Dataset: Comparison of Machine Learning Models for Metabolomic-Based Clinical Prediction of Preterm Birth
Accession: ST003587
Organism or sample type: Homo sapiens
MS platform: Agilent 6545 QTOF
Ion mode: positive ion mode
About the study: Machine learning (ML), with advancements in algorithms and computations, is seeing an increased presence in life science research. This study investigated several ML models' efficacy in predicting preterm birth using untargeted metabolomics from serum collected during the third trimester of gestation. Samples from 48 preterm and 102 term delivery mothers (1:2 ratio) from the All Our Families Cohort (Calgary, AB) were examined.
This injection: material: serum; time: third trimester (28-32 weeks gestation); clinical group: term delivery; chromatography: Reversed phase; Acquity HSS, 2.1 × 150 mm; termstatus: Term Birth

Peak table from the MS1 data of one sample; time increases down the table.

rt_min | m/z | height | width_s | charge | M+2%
7.86 | 620.900 | 1.1e3 | 9 | - | -
7.86 | 461.272 | 1.0e3 | 5 | - | -
7.87 | 601.365 | 1.8e3 | 10 | - | -
7.87 | 536.342 | 1.1e3 | 12 | - | -
7.87 | 178.159 | 9.6e2 | 4 | - | -
7.87 | 200.164 | 7.9e2 | 4 | - | -
7.87 | 579.364 | 3.5e3 | 11 | 1 | -
7.87 | 411.197 | 2.6e3 | 4 | 1 | -
7.87 | 623.390 | 2.2e3 | 12 | - | -
7.88 | 381.187 | 2.2e3 | 4 | - | -
7.88 | 577.375 | 9.5e2 | 9 | - | -
7.88 | 623.879 | 9.2e2 | 9 | - | -
7.88 | 486.361 | 2.2e3 | 11 | - | -
7.88 | 397.181 | 8.3e2 | 5 | - | -
7.89 | 532.848 | 1.8e3 | 11 | 2 | -
7.89 | 579.853 | 1.4e3 | 11 | - | -
7.89 | 598.886 | 1.1e3 | 10 | 2 | -
7.90 | 398.310 | 1.8e3 | 10 | 1 | -
7.90 | 262.177 | 9.3e2 | 4 | - | -
7.90 | 645.390 | 8.6e2 | 9 | 1 | -
7.90 | 557.339 | 3.1e3 | 10 | 2 | -
7.90 | 513.814 | 2.0e3 | 11 | - | -
7.90 | 510.834 | 1.9e3 | 11 | 2 | -
7.90 | 601.866 | 1.2e3 | 9 | - | -
7.91 | 576.874 | 1.4e3 | 10 | 1 | -
7.91 | 555.362 | 1.1e3 | 8 | - | -
7.91 | 535.339 | 5.7e3 | 11 | - | -
7.91 | 535.827 | 1.8e3 | 11 | - | -
7.91 | 367.171 | 1.5e3 | 5 | 1 | -
7.91 | 322.200 | 1.3e3 | 4 | - | -
7.92 | 404.268 | 2.1e3 | 10 | - | -
7.92 | 530.387 | 1.7e3 | 11 | - | -
7.92 | 513.312 | 3.9e3 | 11 | 1 | -
7.92 | 442.336 | 2.5e3 | 11 | - | -
7.92 | 488.822 | 2.2e3 | 11 | 2 | -
7.92 | 554.861 | 1.6e3 | 10 | - | -
7.92 | 295.150 | 1.2e3 | 6 | - | -
7.92 | 502.321 | 7.9e2 | 11 | 2 | -
7.93 | 238.179 | 1.1e3 | 4 | - | -
7.94 | 469.788 | 1.9e3 | 11 | - | -
7.95 | 315.213 | 4.1e3 | 6 | 1 | -
7.95 | 633.253 | 1.7e3 | 3 | 1 | -
7.95 | 219.047 | 3.8e3 | 4 | 1 | -
7.95 | 178.013 | 2.8e3 | 4 | 2 | -
7.95 | 180.963 | 2.0e3 | 4 | - | -
7.95 | 491.801 | 1.8e3 | 10 | - | -
7.95 | 444.795 | 1.6e3 | 12 | - | -
7.95 | 235.130 | 1.2e3 | 13 | - | -
7.95 | 459.068 | 1.1e3 | 4 | - | -
7.95 | 347.040 | 1.1e3 | 2 | 2 | -
7.95 | 180.011 | 1.0e3 | 3 | - | -
7.95 | 309.166 | 9.3e2 | 5 | - | -
7.96 | 258.533 | 3.7e3 | 3 | 2 | -
7.96 | 238.020 | 2.9e3 | 3 | 2 | -
7.96 | 150.016 | 2.8e3 | 5 | - | -
7.96 | 302.999 | 2.4e3 | 4 | - | -
7.96 | 179.013 | 2.1e3 | 4 | 2 | -
7.96 | 286.273 | 1.8e3 | 4 | 1 | -
7.96 | 236.073 | 1.6e3 | 4 | - | -
7.96 | 162.038 | 1.1e3 | 4 | 2 | -
7.96 | 150.513 | 1.1e3 | 4 | - | -
7.96 | 158.519 | 9.9e2 | 4 | - | -
7.96 | 343.196 | 9.1e2 | 5 | - | -
7.96 | 321.166 | 3.8e3 | 3 | 1 | -
7.96 | 129.001 | 1.5e3 | 4 | - | -
7.96 | 360.242 | 1.2e3 | 8 | - | -
7.96 | 249.109 | 1.2e3 | 4 | - | -
7.96 | 467.310 | 1.0e3 | 10 | - | -
7.97 | 469.286 | 3.8e3 | 11 | - | -
7.97 | 224.073 | 1.3e3 | 4 | - | -
7.97 | 458.295 | 8.3e2 | 11 | - | -
7.97 | 270.206 | 1.5e3 | 3 | - | -
7.97 | 480.307 | 8.3e2 | 12 | - | -
7.98 | 292.187 | 4.4e3 | 4 | 1 | -
7.98 | 402.247 | 1.0e3 | 4 | - | -
7.98 | 325.161 | 9.2e2 | 6 | - | -
7.98 | 445.297 | 7.9e2 | 11 | - | -
7.98 | 250.060 | 4.5e3 | 4 | 1 | 27
7.98 | 247.177 | 3.3e3 | 3 | 1 | -
7.98 | 212.088 | 1.4e3 | 4 | 2 | -
7.98 | 462.259 | 8.4e2 | 4 | - | -
7.99 | 385.221 | 4.1e3 | 3 | 1 | -
7.99 | 172.169 | 3.5e3 | 4 | 1 | -
7.99 | 425.260 | 3.0e3 | 11 | 2 | -
7.99 | 466.808 | 1.8e3 | 12 | 1 | -
7.99 | 440.275 | 1.7e3 | 3 | 1 | -
7.99 | 422.782 | 1.2e3 | 11 | - | -
7.99 | 249.205 | 1.1e3 | 5 | - | -
7.99 | 289.176 | 8.4e2 | 5 | - | -
8.00 | 447.775 | 1.8e3 | 11 | - | -
8.00 | 783.505 | 9.0e2 | 10 | - | -
8.00 | 436.282 | 9.3e2 | 10 | - | -
8.01 | 294.203 | 1.1e3 | 3 | - | -
8.01 | 205.119 | 1.1e3 | 4 | - | -
8.02 | 381.234 | 1.1e3 | 10 | - | -
8.02 | 251.161 | 9.8e2 | 8 | - | -
8.03 | 277.140 | 4.0e3 | 4 | 1 | -
8.03 | 403.749 | 9.0e2 | 10 | - | -
8.04 | 339.230 | 2.3e3 | 3 | 1 | -
8.04 | 272.258 | 7.6e2 | 4 | - | -
8.06 | 247.129 | 1.6e3 | 5 | - | -
8.06 | 249.145 | 2.4e3 | 14 | - | -
8.06 | 739.479 | 9.6e2 | 10 | - | -
8.06 | 695.453 | 8.6e2 | 12 | - | -
8.07 | 225.148 | 1.1e3 | 3 | - | -
8.07 | 498.289 | 8.0e2 | 12 | 2 | -
8.07 | 275.184 | 8.5e2 | 4 | - | -
8.07 | 81.520 | 7.4e2 | 23 | - | -
8.08 | 397.181 | 8.4e2 | 6 | - | -
8.08 | 332.182 | 1.1e3 | 4 | - | -
8.08 | 505.296 | 8.9e2 | 9 | - | -
8.08 | 261.109 | 7.9e2 | 5 | - | -
8.08 | 476.276 | 7.8e2 | 13 | 2 | -
8.09 | 289.140 | 1.1e3 | 4 | - | -
8.09 | 461.270 | 1.4e3 | 8 | - | -
8.11 | 307.186 | 1.8e3 | 4 | 1 | -
8.11 | 353.192 | 1.4e3 | 5 | - | -
8.12 | 286.273 | 3.2e3 | 4 | 1 | -
8.12 | 385.221 | 2.5e3 | 3 | 1 | -
8.12 | 212.087 | 2.0e3 | 4 | 2 | -
8.12 | 199.169 | 9.4e2 | 4 | - | -
8.12 | 349.161 | 8.0e2 | 5 | - | -
8.12 | 178.123 | 5.6e3 | 4 | 1 | -
8.12 | 367.209 | 2.7e3 | 7 | 1 | -
8.12 | 402.247 | 1.9e3 | 4 | - | -
8.12 | 445.276 | 8.8e2 | 8 | - | -
8.13 | 425.213 | 4.0e3 | 4 | 1 | -
8.13 | 265.104 | 1.9e3 | 3 | - | -
8.13 | 417.244 | 1.8e3 | 8 | - | -
8.13 | 281.135 | 1.5e3 | 4 | - | -
8.13 | 330.166 | 1.2e3 | 5 | - | -
8.13 | 381.151 | 1.1e3 | 4 | - | -
8.13 | 267.119 | 7.4e2 | 5 | - | -
8.16 | 302.304 | 2.1e3 | 4 | 1 | -
8.16 | 413.136 | 8.5e2 | 10 | - | -
8.16 | 305.171 | 7.7e2 | 14 | - | -
8.17 | 233.114 | 2.2e3 | 4 | 1 | -
8.18 | 401.249 | 9.5e2 | 7 | - | -
8.18 | 337.160 | 9.0e2 | 5 | - | -
8.18 | 630.887 | 1.1e3 | 10 | - | -
8.18 | 393.187 | 7.9e2 | 10 | - | -
8.19 | 257.070 | 7.6e2 | 4 | - | -
8.19 | 652.900 | 7.4e2 | 10 | - | -
8.20 | 89.507 | 3.5e3 | 124 | - | -
8.20 | 353.156 | 3.1e3 | 4 | 1 | -
8.20 | 373.218 | 1.7e3 | 4 | - | -
8.20 | 379.207 | 1.5e3 | 4 | 1 | -
8.20 | 285.065 | 1.1e3 | 4 | - | -
8.21 | 472.300 | 1.5e3 | 4 | 1 | -
8.21 | 627.908 | 1.1e3 | 10 | 2 | -
8.21 | 652.399 | 1.1e3 | 10 | - | -
8.21 | 439.192 | 1.1e3 | 4 | - | -
8.21 | 347.265 | 9.2e2 | 3 | - | -
8.21 | 450.320 | 9.2e2 | 4 | - | -
8.21 | 414.298 | 9.1e2 | 4 | 1 | -
8.21 | 357.223 | 7.5e2 | 5 | - | -
8.22 | 263.161 | 5.3e3 | 5 | 1 | -
8.22 | 608.372 | 2.1e3 | 10 | 2 | -
8.22 | 584.383 | 8.3e2 | 10 | - | -
8.22 | 649.921 | 7.9e2 | 11 | - | -
8.23 | 440.265 | 7.8e2 | 13 | - | -
8.23 | 630.385 | 1.6e3 | 10 | - | -
8.24 | 563.374 | 1.5e3 | 7 | - | -
8.24 | 586.861 | 1.4e3 | 10 | - | -
8.24 | 255.098 | 9.5e2 | 5 | - | -
8.24 | 233.151 | 8.2e2 | 8 | - | -
8.25 | 221.150 | 4.1e3 | 7 | 1 | -
8.25 | 240.120 | 1.8e3 | 5 | - | -
8.25 | 275.122 | 1.8e3 | 4 | - | -
8.25 | 213.148 | 1.6e3 | 5 | - | -
8.25 | 155.570 | 1.5e3 | 4 | - | -
8.25 | 199.169 | 8.8e2 | 4 | - | -
8.25 | 253.140 | 2.4e3 | 4 | 1 | -
8.25 | 605.895 | 1.2e3 | 11 | - | -
8.25 | 423.197 | 1.2e3 | 5 | 1 | -
8.26 | 387.178 | 3.7e3 | 3 | - | -
8.26 | 405.187 | 2.9e3 | 5 | 1 | -
8.26 | 418.252 | 1.1e3 | 14 | 2 | -
8.26 | 248.162 | 9.5e2 | 3 | - | -
8.27 | 404.205 | 2.9e3 | 3 | - | -
8.27 | 564.347 | 2.7e3 | 11 | 2 | -
8.27 | 586.359 | 2.3e3 | 11 | - | -
8.27 | 425.134 | 2.2e3 | 3 | 1 | -
8.27 | 561.869 | 1.5e3 | 10 | - | -
8.27 | 189.090 | 8.5e2 | 4 | - | -
8.28 | 583.881 | 1.6e3 | 10 | - | -
8.28 | 374.226 | 1.5e3 | 13 | - | -
8.28 | 606.396 | 8.2e2 | 11 | - | -
8.29 | 542.333 | 2.8e3 | 11 | - | -
8.29 | 539.855 | 1.7e3 | 10 | - | -
8.29 | 207.135 | 1.4e3 | 5 | - | -
8.29 | 518.344 | 8.6e2 | 11 | - | -
8.30 | 359.181 | 2.2e3 | 9 | - | -
8.30 | 347.179 | 1.6e3 | 3 | - | -
8.30 | 262.177 | 1.5e3 | 4 | - | -
8.30 | 562.370 | 9.3e2 | 10 | - | -
8.30 | 439.228 | 8.5e2 | 3 | - | -
8.30 | 335.182 | 3.2e3 | 5 | 1 | -
8.30 | 191.598 | 2.1e3 | 3 | 2 | -
8.30 | 542.835 | 1.7e3 | 10 | 2 | -
